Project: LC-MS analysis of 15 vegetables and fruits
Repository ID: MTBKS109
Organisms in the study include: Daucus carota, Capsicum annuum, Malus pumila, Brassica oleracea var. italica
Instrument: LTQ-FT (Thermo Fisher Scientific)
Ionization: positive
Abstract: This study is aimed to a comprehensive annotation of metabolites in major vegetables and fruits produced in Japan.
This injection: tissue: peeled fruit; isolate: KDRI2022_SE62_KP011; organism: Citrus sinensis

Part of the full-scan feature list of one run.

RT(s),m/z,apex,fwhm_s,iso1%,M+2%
766,1122.355,9.9e4,33,-,-
769,845.089,8.5e4,41,-,-
772,751.768,1.1e5,13,-,-
782,506.178,1.1e5,12,-,-
786,666.249,6.4e4,16,-,-
792,296.133,7.3e4,19,-,-
794,458.264,3.9e4,20,-,-
797,1142.426,9.3e4,17,-,-
797,290.095,5.3e4,18,-,-
800,967.424,9.6e4,28,-,-
800,1120.610,9.5e4,30,-,-
800,751.772,8.1e4,17,-,-
803,846.070,8.9e4,29,-,-
803,670.715,8.1e4,20,-,-
803,686.232,5.5e4,28,-,-
806,846.299,8.7e4,21,-,-
809,864.318,1.2e5,25,-,-
812,1047.298,1.2e5,13,-,-
812,706.186,8.8e4,12,-,-
812,864.325,8.6e4,25,-,-
812,1026.371,7.6e4,19,92,-
812,900.201,7.4e4,16,-,-
812,550.232,6.8e4,26,-,-
812,222.097,6.7e4,15,-,-
818,475.175,5.8e4,16,-,-
821,361.152,9.4e4,29,-,-
821,541.140,8.6e4,26,-,-
825,130.086,9.9e4,14,-,-
825,1044.385,8.5e4,29,-,-
825,1065.316,6.2e4,20,-,-
828,883.251,1.1e5,14,62,-
828,703.264,8.2e4,23,-,-
865,229.154,8.8e4,39,-,-
869,783.216,6.9e4,46,-,-
869,307.102,3.2e4,54,-,-
873,738.154,4.7e4,16,-,-
876,883.248,5.3e4,23,-,-
876,343.122,3.5e4,59,-,-
876,206.102,2.7e4,46,-,-
876,218.137,2.0e4,23,-,-
878,531.062,6.7e4,35,-,-
878,383.078,6.3e4,58,-,-
881,493.178,6.2e4,41,-,-
881,541.140,5.8e4,35,-,-
881,1044.388,3.3e4,17,-,-
881,448.166,2.3e4,21,-,-
885,367.186,1.1e5,42,22,-
885,712.197,7.3e4,43,64,-
885,475.177,5.5e4,28,-,-
885,245.077,5.4e4,45,-,-
885,707.220,4.6e4,30,-,-
888,883.757,4.4e4,27,-,-
888,370.083,3.4e4,23,-,-
888,241.154,2.8e4,56,-,-
893,388.181,4.6e4,58,-,-
893,739.166,3.8e4,22,-,-
896,738.144,3.1e4,25,-,-
896,749.416,2.1e4,22,-,-
901,522.202,1.2e5,43,-,-
901,365.104,5.8e4,46,-,-
901,427.015,4.2e4,58,-,-
904,931.183,1.1e5,27,24,-
904,674.483,5.9e4,119,-,-
904,150.058,4.2e4,27,-,-
907,588.060,9.8e4,36,-,-
907,573.105,5.1e4,22,-,-
907,967.424,4.9e4,71,-,-
911,647.073,7.2e4,101,-,-
911,342.084,3.9e4,20,-,-
911,1124.123,2.8e4,27,-,-
915,479.075,3.4e4,33,-,-
919,423.016,1.1e5,65,-,-
919,619.042,8.3e4,96,-,-
919,342.139,6.5e4,43,-,-
919,289.091,5.8e4,81,-,-
919,959.678,4.4e4,88,-,-
919,487.064,3.0e4,44,-,-
919,363.068,2.2e4,48,-,-
924,839.157,4.1e4,17,-,-
924,404.034,3.7e4,54,-,-
928,385.060,7.4e4,49,-,-
928,393.042,5.8e4,40,-,-
928,599.057,4.6e4,54,-,-
928,215.016,2.9e4,36,-,-
928,308.021,2.9e4,64,-,-
928,487.165,2.6e4,34,-,-
928,195.087,2.3e4,63,-,-
928,428.038,2.3e4,25,-,-
932,500.048,4.1e4,31,-,-
936,964.826,5.9e4,100,-,-
936,402.086,4.9e4,54,-,-
936,440.981,2.9e4,57,-,-
936,407.049,2.7e4,67,-,-
936,479.079,2.5e4,45,-,-
940,747.087,8.1e4,102,-,-
940,238.092,3.7e4,54,-,-
940,410.022,2.8e4,45,-,-
945,610.567,5.3e4,73,-,-
950,249.206,2.8e4,75,-,-
960,967.422,3.6e4,42,-,-
960,751.769,3.5e4,70,-,-
960,573.108,3.1e4,28,-,-
964,145.049,5.4e4,398,-,-
964,745.537,2.0e4,37,-,-
969,382.082,4.5e4,128,-,-
973,343.122,2.2e4,75,-,-
973,383.079,2.0e4,82,-,-
973,596.058,1.9e4,18,-,-
978,723.193,4.2e4,149,-,-
978,201.076,1.9e4,51,-,-
982,931.184,4.1e4,177,-,-
982,615.792,3.3e4,245,-,-
982,591.074,1.8e4,38,-,-
987,204.086,8.5e4,681,-,-
993,284.098,1.8e4,61,-,-
993,195.087,1.7e4,91,-,-
997,962.245,4.5e4,88,-,-
997,703.261,2.5e4,51,-,-
1006,675.752,7.6e4,44,-,-
1006,460.201,5.0e4,77,-,-
1006,839.164,2.4e4,33,-,-
1006,750.984,2.2e4,74,-,-
1006,310.113,2.2e4,101,-,-
1006,552.173,2.1e4,38,-,-
1006,337.074,1.1e4,42,-,-
1011,1122.349,2.0e4,23,-,-
1015,702.264,6.9e4,236,-,-
1015,561.193,2.0e4,80,-,-
1020,198.185,1.6e4,145,-,-
1025,637.160,1.9e4,54,-,-
1030,287.981,1.5e4,81,-,-
1034,365.105,3.8e4,240,-,-
1034,673.640,1.9e4,52,-,-
1034,607.086,1.4e4,45,-,-
1038,573.106,2.5e4,54,-,-
1038,676.597,2.2e4,212,-,-
1038,222.098,1.2e4,32,-,-
1042,245.077,1.5e4,90,-,-
1042,284.098,1.4e4,62,-,-
1052,308.090,3.4e4,72,-,-
1058,1124.109,1.8e4,58,-,-
1058,397.055,1.7e4,72,-,-
1058,607.077,1.4e4,52,-,-
1061,843.097,4.0e4,31,-,-
1061,475.177,1.5e4,85,-,-
1065,590.069,2.6e4,41,-,-
1068,748.642,3.8e4,77,-,-
1068,707.218,2.1e4,50,-,-
1073,703.262,1.9e4,133,-,-
1073,172.170,1.4e4,76,-,-
1077,1120.601,2.9e4,87,-,-
1091,307.102,2.8e4,99,-,-
1091,229.154,1.5e4,116,-,-
1097,177.039,2.5e4,110,-,-
1097,329.006,1.4e4,139,-,-
1099,967.411,2.5e4,58,-,-
1099,353.169,2.3e4,111,-,-
1099,423.019,1.3e4,36,-,-
1104,562.085,1.9e4,30,-,-
1104,289.055,1.9e4,79,-,-
1107,959.682,2.8e4,54,-,-
1112,268.104,4.6e4,72,-,-
1112,552.175,1.2e4,21,-,-
1117,252.123,8.3e3,40,-,-
1122,397.055,1.4e4,60,-,-
1122,932.171,8.9e3,23,-,-
1127,374.107,4.0e4,42,-,-
1127,367.186,1.3e4,36,-,-
1131,959.668,3.0e4,59,-,-
1131,839.165,1.7e4,101,-,-
1131,195.087,1.4e4,144,-,-
1131,205.070,1.1e4,116,-,-
1135,426.008,1.2e4,36,-,-
1135,218.138,9.7e3,83,-,-
1149,526.201,1.7e4,64,-,-
1153,614.305,3.5e4,27,-,-
1153,967.413,2.4e4,52,-,-
1153,391.284,1.5e4,161,-,-
1162,562.954,1.9e4,32,-,-
1167,287.196,1.8e4,74,-,-
1172,843.097,3.5e4,27,-,-
1176,613.686,2.4e4,37,-,-
1181,707.215,1.6e4,70,-,-
1186,385.093,1.6e4,74,-,-
1186,172.169,9.3e3,69,-,-
1191,750.201,3.9e4,29,-,-
1191,226.128,1.5e4,61,-,-
1191,966.120,1.2e4,29,-,-
1198,522.201,1.2e5,24,23,-
1198,686.249,8.9e4,24,32,-
1198,543.131,7.6e4,24,-,-
1198,527.157,3.5e4,15,-,-
1198,751.771,1.9e4,55,-,-
1198,181.071,1.2e4,33,-,-
1201,558.089,2.1e4,19,-,-
1201,846.065,1.9e4,15,-,-
1201,205.070,1.1e4,48,-,-
1205,959.678,2.6e4,42,-,-
1205,325.210,1.2e4,152,-,-
1209,198.097,2.2e4,106,-,-
1209,294.264,8.1e3,38,-,-
1214,391.284,1.1e4,52,-,-
1224,163.060,9.2e4,276,-,-
1228,964.821,8.4e4,36,-,-
1228,536.160,8.2e4,26,-,-
1228,846.073,5.2e4,40,-,-
1228,670.709,4.9e4,40,-,-
1228,1120.611,4.7e4,70,-,-
1232,614.739,1.2e5,31,-,-
1232,750.203,1.2e5,31,-,-
1232,614.331,1.0e5,31,-,-
1232,612.645,8.6e4,36,-,-
1232,671.960,8.6e4,31,-,-
1232,674.483,8.3e4,31,-,-
1232,962.245,8.3e4,31,-,-
1232,615.793,6.5e4,21,-,-
1232,613.690,5.8e4,36,-,-
1232,562.952,4.9e4,39,-,-
1232,610.567,4.6e4,49,-,-
1236,631.006,1.0e5,18,-,-
1236,238.092,8.3e4,18,-,-
1236,748.643,7.7e4,36,-,-
1236,676.602,5.1e4,31,-,-
1240,230.990,1.0e5,22,-,-
1240,407.044,3.8e4,18,-,-
1245,675.324,2.3e4,58,-,-
1249,332.133,1.1e5,18,-,-
1249,589.067,3.8e4,66,-,-
1254,448.180,1.4e4,40,-,-
1258,182.081,7.8e4,48,-,-
1258,637.280,6.3e4,18,-,-
1258,324.130,2.0e4,44,-,-
1263,656.277,4.9e4,18,-,-
1263,959.679,3.2e4,35,-,-
1263,588.060,2.5e4,40,-,-
1267,676.591,2.0e4,30,-,-
1272,499.132,3.2e4,22,-,-
1275,519.253,9.3e4,18,-,-
1275,698.212,7.8e4,30,-,-
1275,555.096,6.3e4,30,-,-
1275,648.233,3.6e4,18,-,-
1275,301.055,2.7e4,17,-,-
1279,387.175,6.8e4,22,31,-
1279,206.102,3.2e4,18,-,-
1279,967.425,2.7e4,35,-,-
1279,750.984,1.7e4,52,-,-
1284,478.140,3.7e4,18,-,-
1284,964.818,3.2e4,46,-,-
1294,474.217,7.0e4,76,22,-
1298,390.173,2.0e4,24,-,-
1302,308.092,1.5e4,32,-,-
1307,470.107,5.6e4,20,-,-
1307,441.154,4.7e4,20,-,-
1307,338.144,4.2e4,16,-,-
1307,340.196,3.8e4,28,-,-
1307,371.154,3.5e4,24,-,-
1307,444.155,2.9e4,16,-,-
1307,702.268,2.0e4,42,-,-
1307,209.102,1.5e4,20,-,-
1307,144.102,1.1e4,87,-,-
1311,417.196,8.4e4,20,-,-
1311,226.128,8.2e4,29,-,-
1311,381.079,4.9e4,151,-,-
1311,337.076,4.8e4,28,-,-
1311,286.092,2.8e4,29,-,-
1311,198.097,1.2e4,79,-,-
1314,843.095,3.9e4,88,-,-
1314,962.242,3.4e4,122,-,-
1314,254.159,1.8e4,15,-,-
1314,846.060,1.8e4,34,-,-
1318,325.209,1.2e4,140,-,-
1322,353.170,6.5e4,83,26,-
1322,361.153,2.6e4,90,-,-
1322,344.091,2.4e4,26,-,-
1326,365.105,2.7e4,127,-,-
1336,676.591,1.4e4,122,-,-
1348,384.220,8.5e3,27,-,-
1348,222.097,7.0e3,32,-,-
1353,328.175,3.6e4,32,-,-
1353,471.270,1.8e4,19,-,-
1367,337.076,4.4e4,39,-,-
1371,534.166,1.2e5,29,19,-
1371,294.263,1.0e4,69,-,-
1371,674.905,8.1e3,81,-,-
1377,555.096,3.8e4,33,-,-
1377,539.120,1.9e4,29,-,-
1387,967.415,2.1e4,28,-,-
1387,751.128,9.7e3,20,-,-
1387,426.011,8.6e3,61,-,-
1391,286.092,3.0e4,40,-,-
1391,188.055,2.6e4,52,-,-
1395,524.199,7.8e3,37,-,-
1399,230.990,1.0e4,31,-,-
1402,314.159,7.3e4,29,-,-
1402,307.083,2.0e4,29,-,-
1407,229.154,5.7e4,120,-,-
1415,291.083,1.2e4,54,-,-
1420,754.259,7.1e4,24,-,-
1420,289.055,6.6e4,24,-,-
1420,337.076,4.5e4,17,-,-
1420,719.226,3.4e4,37,-,-
1420,205.064,3.0e4,21,-,-
1420,388.182,2.2e4,26,-,-
1420,1120.600,2.0e4,19,-,-
1420,497.198,1.9e4,15,-,-
1420,673.641,1.4e4,30,-,-
1420,383.080,1.2e4,18,-,-
1426,777.203,9.8e4,9,-,-
1426,761.230,6.9e4,9,-,-
1426,612.645,4.0e4,66,-,-
1426,587.182,3.7e4,20,-,-
1426,420.147,2.5e4,30,-,-
1426,172.169,1.6e4,43,-,-
1428,767.246,5.5e4,9,-,-
1428,222.096,7.4e3,28,-,-
1430,614.310,3.8e4,34,-,-
1433,747.089,4.2e4,83,-,-
1433,132.102,2.7e4,20,-,-
1437,456.206,5.1e4,20,-,-
1437,868.322,4.6e4,32,-,-
1437,671.964,4.0e4,81,-,-
1437,319.150,2.4e4,54,-,-
1437,173.128,1.8e4,29,-,-
1440,748.641,4.2e4,20,-,-
1440,312.165,3.8e4,20,-,-
1440,964.828,3.6e4,167,-,-
1444,962.241,4.0e4,30,-,-
1448,516.227,1.4e4,26,-,-
1452,270.154,7.5e4,40,-,-
1452,268.139,3.9e4,59,-,-
1452,284.098,3.7e4,42,-,-
1452,342.140,2.3e4,33,-,-
1456,296.170,4.1e4,60,-,-
1456,253.128,3.9e4,54,-,-
1456,298.186,2.9e4,41,-,-
1456,505.250,2.9e4,24,-,-
1461,241.154,5.9e4,47,-,-
1466,918.307,1.0e5,20,-,-
1466,506.186,9.2e4,18,-,-
1466,675.751,7.4e4,79,-,-
1466,612.645,5.1e4,28,-,-
1466,747.090,5.0e4,109,-,-
1466,674.483,4.6e4,100,-,-
1466,294.154,2.8e4,30,-,-
1466,611.948,2.0e4,68,-,-
1466,751.785,1.9e4,33,-,-
1470,492.205,4.8e4,17,-,-
1475,668.239,1.2e5,15,-,-
1475,188.055,4.8e4,23,-,-
1478,504.191,7.0e4,9,-,-
1478,307.101,5.4e4,18,-,-
1478,519.217,4.1e4,14,-,-
1481,618.258,3.5e4,13,-,-
1488,446.151,4.3e4,24,-,-
1492,614.739,5.9e4,68,-,-
1492,843.096,5.8e4,200,-,-
1492,962.243,4.7e4,140,-,-
1492,748.642,4.6e4,39,-,-
1492,671.961,4.4e4,34,-,-
1492,670.707,3.3e4,65,-,-
1492,312.164,2.8e4,52,-,-
1492,385.223,2.5e4,37,-,-
1492,610.567,2.3e4,230,-,-
1495,474.217,9.8e4,25,-,-
1495,959.672,3.7e4,122,-,-
1495,967.420,3.3e4,109,-,-
1495,173.128,3.2e4,18,-,-
1495,132.102,2.9e4,18,-,-
1495,442.228,2.8e4,14,-,-
1498,398.201,9.0e4,25,-,-
1498,912.348,3.6e4,14,-,-
1498,846.066,2.4e4,87,-,-
1509,384.222,1.2e5,37,-,-
1509,382.206,5.8e4,40,-,-
1509,670.716,2.3e4,27,-,-
1509,195.087,1.8e4,232,-,-
1509,315.118,1.1e4,23,-,-
1512,671.536,1.1e4,29,-,-
1515,519.228,1.2e5,18,-,-
1515,291.084,8.4e4,18,-,-
1515,286.092,6.8e4,31,-,-
1515,275.110,6.6e4,15,-,-
1515,273.094,3.3e4,20,-,-
1515,415.180,3.2e4,12,-,-
1515,527.228,3.2e4,12,-,-
1515,573.145,3.0e4,15,-,-
1515,366.175,2.2e4,22,-,-
1518,289.068,4.3e4,23,-,-
1518,572.139,2.0e4,15,-,-
1518,368.190,1.5e4,12,-,-
1518,675.329,1.2e4,15,-,-
1521,284.134,1.0e5,31,-,-
1521,305.063,2.5e4,32,-,-
1533,321.081,6.1e4,17,-,-
1533,294.263,1.1e4,53,-,-
1538,673.426,6.4e3,42,-,-
1546,967.413,2.6e4,61,-,-
1546,676.594,1.7e4,55,-,-
1549,798.283,1.0e5,28,-,-
1549,270.154,1.0e5,18,-,-
